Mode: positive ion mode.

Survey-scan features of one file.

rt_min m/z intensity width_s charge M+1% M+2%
15.15 128.955 7.1e0 4 - - -
15.15 284.912 4.5e1 16 - - -
15.15 520.491 2.8e1 5 - - -
15.15 113.962 1.4e1 5 - - -
15.15 111.784 1.0e1 6 - - -
15.16 101.508 5.2e1 36 - - -
15.16 651.643 1.6e1 6 - - -
15.16 484.387 1.1e1 4 - - -
15.17 223.992 4.4e1 22 - - -
15.17 338.344 3.5e1 9 - - -
15.17 538.527 3.4e1 4 - - -
15.17 114.015 3.2e1 18 - - -
15.17 574.520 2.3e1 8 - - -
15.17 110.018 2.2e1 23 - - -
15.17 486.494 9.1e0 3 - - -
15.17 671.618 7.7e0 3 - - -
15.17 544.221 6.1e0 4 - - -
15.18 570.481 1.9e1 6 - - -
15.18 715.197 1.7e1 8 - - -
15.19 101.009 3.9e1 12 - - -
15.19 620.607 3.5e1 19 - - -
15.19 578.550 3.0e1 6 - - -
15.19 546.490 2.6e1 6 - - -
15.20 102.128 1.1e1 3 - - -
15.20 524.504 4.3e1 4 - - -
15.20 146.983 3.1e1 4 - - -
15.20 117.964 2.9e1 3 - - -
15.20 526.529 2.6e1 11 - - -
15.20 532.473 2.2e1 4 - - -
15.20 506.465 2.1e1 16 - - -
15.20 644.612 2.1e1 5 - - -
15.20 643.567 1.5e1 5 - - -
15.20 113.515 1.3e1 4 - - -
15.20 615.563 9.1e0 7 - - -
15.21 552.555 3.2e1 4 - - -
15.21 600.527 2.9e1 4 - - -
15.21 650.657 2.8e1 5 - - -
15.21 622.612 2.6e1 5 - - -
15.21 660.644 2.2e1 5 - - -
15.21 664.679 2.2e1 4 - - -
15.21 449.265 2.1e1 6 - - -
15.22 576.549 3.4e1 5 - - -
15.22 606.600 3.2e1 7 - - -
15.22 634.615 3.2e1 6 - - -
15.22 508.485 3.1e1 4 - - -
15.22 551.534 2.3e1 5 - - -
15.22 137.964 2.0e1 4 - - -
15.22 549.518 1.8e1 4 - - -
15.22 582.219 1.1e1 4 - - -
15.22 111.948 8.1e0 5 - - -
15.23 467.278 2.8e1 15 - - -
15.23 607.596 1.9e1 6 - - -
15.23 468.449 1.8e1 4 - - -
15.24 604.579 3.8e1 8 - - -
15.24 525.509 2.3e1 9 - - -
15.24 286.905 2.3e1 5 - - -
15.24 485.280 1.9e1 6 - - -
15.24 101.965 1.8e1 5 - - -
15.24 561.532 1.4e1 3 - - -
15.24 505.249 1.1e1 2 - - -
15.24 712.653 8.1e0 2 - - -
15.25 566.555 3.6e1 6 - - -
15.25 618.592 2.7e1 4 - - -
15.25 498.494 2.4e1 3 - - -
15.25 188.981 1.0e1 2 - - -
15.25 747.607 6.1e0 3 - - -
15.26 494.805 3.0e1 7 - - -
15.26 100.958 2.7e1 8 - - -
15.26 543.205 2.2e1 7 - - -
15.26 484.473 2.1e1 8 - - -
15.26 466.413 1.8e1 3 - - -
15.26 102.507 1.4e1 9 - - -
15.26 527.543 1.3e1 5 - - -
15.26 111.277 1.3e1 10 - - -
15.26 601.537 1.3e1 3 - - -
15.26 247.876 1.2e1 5 - - -
15.26 704.704 1.1e1 8 - - -
15.26 928.211 8.1e0 4 - - -
15.26 144.985 5.8e1 10 - - -
15.26 578.559 4.5e1 4 - - -
15.26 623.632 2.4e1 4 - - -
15.26 589.556 1.8e1 5 - - -
15.26 661.635 1.7e1 3 - - -
15.26 380.337 1.3e1 5 - - -
15.27 453.782 4.3e1 10 - - -
15.27 564.542 4.2e1 5 - - -
15.27 101.012 3.0e1 7 - - -
15.27 662.657 2.4e1 3 - - -
15.27 706.717 1.4e1 3 - - -
15.27 569.575 1.1e1 6 - - -
15.27 429.312 9.1e0 2 - - -
15.28 117.961 3.1e1 11 - - -
15.28 593.587 2.2e1 5 - - -
15.28 456.443 1.3e1 4 - - -
15.28 654.632 1.2e1 5 - - -
15.28 178.996 1.0e1 4 - - -
15.29 538.530 4.2e1 3 - - -
15.29 608.611 3.4e1 4 - - -
15.29 522.499 3.4e1 6 - - -
15.29 579.575 1.9e1 4 - - -
